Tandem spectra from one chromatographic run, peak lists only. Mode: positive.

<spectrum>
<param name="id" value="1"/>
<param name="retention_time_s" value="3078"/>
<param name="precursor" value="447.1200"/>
<masses>149.0230 149.0448 150.0428 151.0415 167.0552 223.0630 225.0432 326.9846 341.0182 342.0173 343.0155 344.9917 359.0282 360.0293 361.0258 431.0864</masses>
<heights>4 23 3 8 7 3 4 4 5 5 42 3 18 17 100 13</heights>
</spectrum>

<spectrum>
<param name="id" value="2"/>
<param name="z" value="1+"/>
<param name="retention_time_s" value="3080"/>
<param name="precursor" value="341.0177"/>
<masses>79.0899 97.1331 150.1799 253.3013 285.3003 325.1517 326.1368 327.1386</masses>
<heights>3 4 3 5 8 100 10 2</heights>
</spectrum>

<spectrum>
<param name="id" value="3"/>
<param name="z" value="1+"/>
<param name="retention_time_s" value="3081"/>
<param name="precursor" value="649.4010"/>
<masses>175.1117 227.2005 228.2039 251.0466 255.2317 256.2351 275.0474 307.1093 331.1094 363.1718 387.1720 419.2342 425.1516 439.2036 443.2336 481.2134 495.2656 537.2759 551.3280 593.3387</masses>
<heights>17 47 12 5 48 16 2 28 33 56 100 4 5 14 4 38 31 97 3 18</heights>
</spectrum>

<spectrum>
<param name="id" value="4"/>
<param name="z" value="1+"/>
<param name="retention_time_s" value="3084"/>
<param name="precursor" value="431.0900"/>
<masses>98.9843 149.0449 150.0436 151.0418 167.0555 169.0519 201.1271 202.1308 225.0427 227.0392 326.9839 341.0171 342.0181 343.0157 344.9948 359.0288 360.0291 361.0262 431.0875</masses>
<heights>5 26 3 10 11 3 6 6 3 3 5 8 6 40 4 17 14 100 8</heights>
</spectrum>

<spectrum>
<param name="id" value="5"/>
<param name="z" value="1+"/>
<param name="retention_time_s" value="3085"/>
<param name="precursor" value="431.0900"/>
<masses>341.1615 342.2121 343.1522 344.0393 361.1259</masses>
<heights>16 16 100 4 4</heights>
</spectrum>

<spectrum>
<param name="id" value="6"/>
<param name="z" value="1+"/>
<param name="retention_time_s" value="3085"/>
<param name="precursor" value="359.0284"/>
<masses>106.9046 109.1282 173.1326 175.8587 181.1910 193.8600 204.1579 231.9814 248.0880 260.0921 275.0528 295.0266 305.7365 341.0079 355.6927</masses>
<heights>87 67 68 66 59 68 68 78 78 67 81 76 68 100 66</heights>
</spectrum>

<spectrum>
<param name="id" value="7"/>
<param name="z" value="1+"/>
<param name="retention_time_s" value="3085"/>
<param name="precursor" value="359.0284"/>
<masses>97.0300 120.1191 121.1460 135.1036 177.1974 214.1894 219.1350 227.2873 229.2074 246.2235 256.1963 257.2401 270.3219 271.2410 275.2486 285.3457 298.3415 299.3544 302.2974 315.2925 324.2686 328.3521 342.4067 343.3433</masses>
<heights>47 27 44 35 30 38 39 92 31 33 25 34 34 78 79 43 56 55 31 26 52 35 100 34</heights>
</spectrum>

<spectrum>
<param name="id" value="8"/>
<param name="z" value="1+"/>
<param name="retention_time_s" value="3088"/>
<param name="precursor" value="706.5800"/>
<masses>124.9998 184.0733 185.0769 186.0776 187.0812</masses>
<heights>3 100 29 23 3</heights>
</spectrum>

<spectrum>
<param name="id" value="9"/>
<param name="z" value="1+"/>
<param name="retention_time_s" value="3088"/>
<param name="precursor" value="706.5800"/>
<masses>184.2172 185.2017 186.1827 687.8282 688.8492</masses>
<heights>100 34 14 17 6</heights>
</spectrum>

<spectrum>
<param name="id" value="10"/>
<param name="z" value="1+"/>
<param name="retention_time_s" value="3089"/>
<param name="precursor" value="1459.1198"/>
<masses>703.7889 717.8192 756.7617 757.4603 770.8193 939.8910 940.5477</masses>
<heights>49 3 80 3 8 100 3</heights>
</spectrum>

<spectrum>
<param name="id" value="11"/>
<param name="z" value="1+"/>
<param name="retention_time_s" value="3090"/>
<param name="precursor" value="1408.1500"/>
<masses>685.8829 686.8657 703.9163 704.8253 705.7909 717.8379 718.8522 886.9750 887.9237 888.8872</masses>
<heights>2 3 85 100 23 3 4 49 72 20</heights>
</spectrum>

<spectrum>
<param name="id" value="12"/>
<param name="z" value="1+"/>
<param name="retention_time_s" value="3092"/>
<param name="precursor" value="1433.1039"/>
<masses>685.8641 703.7964 717.8488 730.7706 744.7825 913.8696 914.8655</masses>
<heights>4 56 3 79 9 100 2</heights>
</spectrum>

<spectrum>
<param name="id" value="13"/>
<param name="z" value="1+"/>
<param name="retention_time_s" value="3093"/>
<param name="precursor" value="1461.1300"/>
<masses>686.8558 703.8280 704.8361 705.8375 718.8651 730.8732 731.8583 756.8345 757.8400 758.8188 770.8215 771.8540 939.9291 940.9280 941.8734 1401.4722</masses>
<heights>2 47 48 9 3 8 3 59 75 18 6 8 72 100 30 2</heights>
</spectrum>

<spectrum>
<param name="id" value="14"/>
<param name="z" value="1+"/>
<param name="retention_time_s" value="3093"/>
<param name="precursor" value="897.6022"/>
<masses>228.2837 283.6866 323.2723 419.3224 453.2985 492.1931 517.6923 518.5181 525.1268 558.4962 583.6190 610.0394 629.2229 696.0420 701.9124 703.7834 711.2792 715.2206 729.8394 740.3904 756.9630 768.0690 774.0669 780.8184 781.9170 784.9554 793.8124 817.3130 819.6156 821.8967 839.0571 840.0031 848.9658 862.8136 879.9568 881.0310</masses>
<heights>18 8 9 14 9 16 22 10 23 18 11 14 19 8 9 100 9 20 18 11 82 15 18 70 14 7 10 8 7 24 13 61 21 11 41 33</heights>
</spectrum>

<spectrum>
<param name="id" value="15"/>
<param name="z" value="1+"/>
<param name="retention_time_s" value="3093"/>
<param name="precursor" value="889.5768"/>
<masses>196.9533 317.3536 487.4639 533.4969 566.7289 581.6218 589.9812 593.6119 601.6678 607.5466 609.9738 628.3732 629.6968 630.5494 659.7344 698.8699 703.8361 704.9454 705.8872 706.8785 713.5671 744.9226 756.8005 757.9192 758.8442 773.7971 799.9429 804.6106 812.0914 830.8049 831.8474 854.9135 857.8584 871.0635 871.9686 872.7026</masses>
<heights>2 7 3 3 2 12 2 3 3 5 2 7 93 7 3 4 5 14 25 45 3 5 23 30 100 3 3 3 4 6 4 5 7 4 29 3</heights>
</spectrum>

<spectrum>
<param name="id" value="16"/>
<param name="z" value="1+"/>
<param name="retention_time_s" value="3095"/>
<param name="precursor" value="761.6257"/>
<masses>159.1084 161.8352 184.2187 185.1367 186.2320 261.2116 266.1398 267.2740 274.0924 282.1701 431.3995 476.5611 487.1864 504.2538 505.2702 517.6501 521.7925 524.0424 576.7267 577.5846 579.0416 612.7507 620.8478 628.9075 669.3246 677.9738 703.8004 712.7662</masses>
<heights>3 3 39 3 4 8 6 8 3 6 8 2 5 8 6 3 4 2 100 5 6 9 8 2 2 3 26 6</heights>
</spectrum>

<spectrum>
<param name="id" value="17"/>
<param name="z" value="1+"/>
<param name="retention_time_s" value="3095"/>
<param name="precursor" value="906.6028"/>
<masses>172.9345 320.3735 351.7327 355.3529 400.0471 429.4180 489.3881 512.4589 534.7202 549.2840 555.1127 571.7034 584.8619 615.5095 624.3323 627.3723 633.8810 640.8013 651.6375 666.1995 670.4160 728.9760 737.8237 759.3170 790.1205 791.1425 801.5480 821.9082 830.0847 849.2332 850.8956 869.0315 874.8927 877.9716 889.1851 889.8888</masses>
<heights>18 10 13 58 12 100 23 10 16 13 9 12 100 11 16 15 10 26 16 76 13 48 14 22 43 15 8 34 65 16 14 34 20 16 32 75</heights>
</spectrum>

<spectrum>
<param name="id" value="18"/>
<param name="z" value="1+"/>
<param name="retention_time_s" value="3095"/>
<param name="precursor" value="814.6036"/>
<masses>211.9194 227.1259 470.0287 504.5562 511.2098 573.0187 601.8262 627.7604 628.8094 629.8276 632.1289 669.6333 673.5046 704.3759 716.9899 727.8805 738.5242 755.9446 756.7911 796.1368 797.2075 804.9213</masses>
<heights>3 2 2 2 2 5 5 13 15 100 3 2 3 2 3 4 2 8 36 5 6 2</heights>
</spectrum>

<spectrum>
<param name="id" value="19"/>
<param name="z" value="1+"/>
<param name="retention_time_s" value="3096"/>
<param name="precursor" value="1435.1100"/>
<masses>686.8717 703.7982 704.8098 705.8427 718.9497 730.7584 731.7579 732.7476 744.8776 745.8040 913.9196 914.8823 915.8673</masses>
<heights>2 48 51 11 2 58 66 20 7 8 71 100 29</heights>
</spectrum>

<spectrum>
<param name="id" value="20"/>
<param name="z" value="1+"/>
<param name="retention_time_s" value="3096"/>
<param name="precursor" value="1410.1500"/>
<masses>98.9842 124.9997 184.0731 185.0767 186.0773</masses>
<heights>2 5 100 22 12</heights>
</spectrum>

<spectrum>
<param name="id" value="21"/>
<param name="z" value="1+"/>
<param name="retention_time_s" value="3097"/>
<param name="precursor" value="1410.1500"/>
<masses>686.9426 687.8724 703.7917 704.8350 705.8162 706.7939 707.9003 718.8440 719.7928 886.9122 887.9434 888.9098 889.8882 890.9562</masses>
<heights>4 3 40 98 100 50 7 2 3 15 52 78 54 8</heights>
</spectrum>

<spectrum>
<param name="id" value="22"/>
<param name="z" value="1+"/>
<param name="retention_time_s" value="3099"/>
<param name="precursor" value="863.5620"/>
<masses>186.0940 520.7783 521.7383 539.7853 579.3983 582.5764 583.6987 601.0314 603.7833 611.8051 677.6433 679.0643 718.9061 730.8755 731.9514 732.8517 746.8550 806.1571 832.0569 845.0542 845.8961</masses>
<heights>2 8 16 7 4 2 4 2 28 2 2 5 3 2 9 25 2 2 3 4 100</heights>
</spectrum>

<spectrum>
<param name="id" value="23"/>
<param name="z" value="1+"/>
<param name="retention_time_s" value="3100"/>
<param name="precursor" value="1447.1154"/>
<masses>703.8086 717.7217 743.9304 744.8042 758.7898 847.8887 927.8522 928.8767</masses>
<heights>53 3 3 78 8 2 100 2</heights>
</spectrum>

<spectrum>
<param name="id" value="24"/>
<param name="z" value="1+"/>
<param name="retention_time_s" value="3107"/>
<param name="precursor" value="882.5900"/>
<masses>239.9317 322.1105 363.4082 378.1310 400.3312 465.4608 472.4977 481.5137 506.4597 559.7830 570.1388 577.7458 579.6134 584.7676 586.9625 606.7220 624.6117 627.7827 636.9436 637.8889 681.5247 708.6538 747.1943 792.8799 800.9073 801.7549 815.2542 822.9481 823.8114 824.9653 847.9054 850.9338 864.1062 864.9496 866.1107 866.7157</masses>
<heights>11 20 12 12 34 13 11 13 13 23 29 24 15 16 18 18 13 15 11 12 26 20 16 18 11 24 21 22 44 98 15 34 52 100 19 11</heights>
</spectrum>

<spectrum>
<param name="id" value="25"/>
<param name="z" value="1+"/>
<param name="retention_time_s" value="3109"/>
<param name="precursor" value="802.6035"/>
<masses>184.0779 185.0341 445.4316 503.4514 504.5722 535.6300 536.7957 547.6670 593.9170 603.7518 604.7313 614.6161 615.9355 616.7733 617.7736 618.6724 619.7640 629.7933 646.6333 647.6034 652.5717 653.6772 681.7667 683.6737 698.8121 726.6788 730.8804 743.6010 744.9067 766.8464 767.8062 768.9166 770.6885 773.8029 784.8953 785.9590</masses>
<heights>69 5 9 14 12 5 20 10 5 100 6 4 4 5 48 5 12 4 4 4 6 22 11 22 5 4 4 98 14 8 4 6 20 4 23 14</heights>
</spectrum>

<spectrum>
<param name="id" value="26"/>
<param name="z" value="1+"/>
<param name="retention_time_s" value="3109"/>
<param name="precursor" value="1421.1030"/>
<masses>685.9312 703.8040 718.2430 718.8541 730.8067 732.7007 821.9597 900.5803 901.8313</masses>
<heights>3 61 8 63 3 11 3 3 100</heights>
</spectrum>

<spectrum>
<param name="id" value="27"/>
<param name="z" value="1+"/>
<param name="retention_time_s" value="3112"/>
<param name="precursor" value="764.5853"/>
<masses>184.1083 577.8517 578.7416 579.7399 580.7325 581.6293 582.6685 603.8316 604.8546 624.7156 667.7750 706.7073 707.7690 747.8386</masses>
<heights>3 2 35 26 100 3 8 4 2 15 5 12 45 5</heights>
</spectrum>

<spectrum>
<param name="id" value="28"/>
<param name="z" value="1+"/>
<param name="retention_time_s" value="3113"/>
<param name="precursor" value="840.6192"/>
<masses>184.1135 474.5374 502.4444 555.8490 557.6191 574.6968 584.8077 585.7921 594.5222 614.4159 647.6469 653.8425 654.9235 655.8154 656.7916 657.7888 707.8726 708.9088 709.8787 710.9760 728.1025 741.8929 743.4607 760.0571 763.8160 766.8900 780.5332 781.8219 782.9042 795.9041 796.8666 807.2094 808.9971 822.8715 823.9187</masses>
<heights>29 2 3 3 4 3 2 4 3 2 8 13 16 100 4 2 12 15 33 2 3 2 4 3 2 2 3 10 9 3 2 3 10 34 11</heights>
</spectrum>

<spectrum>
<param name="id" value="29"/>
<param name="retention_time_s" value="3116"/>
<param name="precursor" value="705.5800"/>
<masses>184.0730 185.0765 186.0774</masses>
<heights>100 28 11</heights>
</spectrum>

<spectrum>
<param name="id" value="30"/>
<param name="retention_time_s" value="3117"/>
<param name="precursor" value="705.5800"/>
<masses>184.1785 185.1312 186.1268 686.8354 687.8283</masses>
<heights>100 24 13 3 13</heights>
</spectrum>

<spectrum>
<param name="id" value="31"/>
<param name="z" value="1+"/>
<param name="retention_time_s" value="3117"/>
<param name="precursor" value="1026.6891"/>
<masses>522.7428 540.7356 541.5461 701.8810 702.8092 864.2489 864.8866 1009.1595</masses>
<heights>24 100 3 2 19 5 38 3</heights>
</spectrum>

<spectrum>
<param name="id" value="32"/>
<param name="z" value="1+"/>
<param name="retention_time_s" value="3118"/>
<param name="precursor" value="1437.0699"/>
<masses>706.7527 707.7829 720.7794 721.8676 730.7560 731.7464 744.7657 745.7561 889.8679 890.8428 913.8340 914.8861 1377.4297 1378.4120</masses>
<heights>94 34 14 5 100 39 14 6 4 2 6 3 5 4</heights>
</spectrum>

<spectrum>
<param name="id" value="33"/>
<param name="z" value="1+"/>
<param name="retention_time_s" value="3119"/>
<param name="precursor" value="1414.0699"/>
<masses>706.7889 707.7839 708.7875 720.8167 721.8088 722.8667 889.8417 890.8911 891.9182 1354.4789 1355.4133</masses>
<heights>91 100 23 13 14 3 4 7 2 3 3</heights>
</spectrum>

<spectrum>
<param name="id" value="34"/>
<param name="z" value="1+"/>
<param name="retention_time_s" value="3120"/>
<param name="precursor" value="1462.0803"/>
<masses>706.7426 707.7457 720.7510 721.7309 730.8146 731.7593 732.7268 756.1014 756.7845 757.7784 770.7998 771.7856 889.9315 939.8569 940.9156 1403.4705 1404.4465</masses>
<heights>87 28 13 4 2 3 4 2 100 40 14 7 5 7 4 5 4</heights>
</spectrum>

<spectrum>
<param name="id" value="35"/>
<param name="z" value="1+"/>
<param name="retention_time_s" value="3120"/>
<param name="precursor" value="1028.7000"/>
<masses>505.8504 522.6779 523.7968 524.8285 540.6736 541.7241 542.7891 627.7805 661.6290 692.8837 701.9607 702.8817 703.9045 704.8591 865.0166 865.8624 866.8673 983.1912 997.0050 1011.0272 1012.0317 1014.9254</masses>
<heights>2 15 17 26 69 97 100 2 2 4 2 8 31 32 8 19 78 4 3 19 6 2</heights>
</spectrum>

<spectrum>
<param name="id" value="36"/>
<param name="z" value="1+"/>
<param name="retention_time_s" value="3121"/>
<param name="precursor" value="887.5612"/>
<masses>159.9709 178.1886 184.0732 198.0458 213.7913 269.2271 283.0183 284.0254 315.2202 341.3042 373.0938 377.9682 389.3303 435.3120 531.8336 724.5638 781.2010 796.3906</masses>
<heights>6 6 100 8 6 11 22 11 6 25 6 7 9 6 7 8 6 8</heights>
</spectrum>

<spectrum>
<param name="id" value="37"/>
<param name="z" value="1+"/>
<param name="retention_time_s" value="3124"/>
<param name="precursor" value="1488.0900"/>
<masses>706.1095 706.7929 707.7784 720.7657 730.7583 731.8190 744.8020 756.8392 757.9098 781.8651 782.7998 783.5498 796.9264 889.8301 965.9628 1429.5076</masses>
<heights>3 77 4 13 5 6 2 6 8 4 100 5 11 5 5 5</heights>
</spectrum>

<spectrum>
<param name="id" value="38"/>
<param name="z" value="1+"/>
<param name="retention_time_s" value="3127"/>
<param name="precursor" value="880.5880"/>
<masses>215.1994 227.2481 309.3694 310.3833 316.3503 358.4011 360.1965 509.5323 543.7166 556.5940 562.5179 575.8884 580.7059 595.7762 599.6908 613.7109 624.8403 625.8088 638.5486 642.9220 713.6635 738.7961 749.3185 764.7694 769.0668 779.9642 788.1324 793.8706 820.8827 821.7980 822.7841 828.7451 845.8682 848.7545 862.8893 864.1064</masses>
<heights>6 57 100 68 7 14 9 9 16 13 8 10 10 11 6 7 7 6 6 9 6 8 13 6 7 7 11 7 15 6 13 6 8 10 46 11</heights>
</spectrum>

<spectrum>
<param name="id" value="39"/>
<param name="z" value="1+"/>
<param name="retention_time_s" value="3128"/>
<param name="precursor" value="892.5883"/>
<masses>184.2068 216.1530 309.3683 320.3029 413.7065 479.5756 582.5474 609.6913 614.7699 615.9227 624.6754 632.6335 636.7776 677.2583 692.7888 706.8939 707.9752 708.9094 710.0602 723.3693 728.9620 739.4094 747.9877 754.9412 759.7549 801.6659 820.0583 821.9811 830.8964 835.1069 847.6158 858.1074 860.9154 868.0677 874.9353 876.0878</masses>
<heights>40 15 44 16 14 13 14 16 24 13 20 71 19 30 14 76 100 52 48 25 27 21 15 22 30 83 17 15 20 25 22 41 14 26 100 52</heights>
</spectrum>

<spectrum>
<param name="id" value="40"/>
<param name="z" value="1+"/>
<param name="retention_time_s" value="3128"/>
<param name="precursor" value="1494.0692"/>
<masses>706.8633 707.7816 708.8806 709.9090 710.9410 713.4380 720.7992 722.9218 723.8436 724.8770 729.6970 762.8550 769.7007 782.8871 783.8993 784.8351 785.9404 786.9226 787.9196 788.9613 791.1289 798.9307 802.0142 803.0695 889.0885 889.9365 890.9126 912.2401 970.0192 971.0580 972.1993 1140.7568 1142.2439 1434.6871 1475.7007 1476.4128</masses>
<heights>100 56 30 14 5 4 15 5 3 5 9 11 4 4 6 11 18 52 66 84 5 11 7 19 4 6 6 7 6 9 6 6 6 7 4 3</heights>
</spectrum>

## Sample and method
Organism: Homo sapiens
Instrument: LTQ Orbitrap Velos
Preparation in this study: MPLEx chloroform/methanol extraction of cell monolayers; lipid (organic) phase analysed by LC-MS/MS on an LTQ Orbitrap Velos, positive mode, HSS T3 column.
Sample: material: primary human airway epithelial cells; time: 0 h; method: lipidomics LC-MS/MS positive mode, HSS T3 column, LTQ Orbitrap Velos; treatment: icMERS-CoV infection
Data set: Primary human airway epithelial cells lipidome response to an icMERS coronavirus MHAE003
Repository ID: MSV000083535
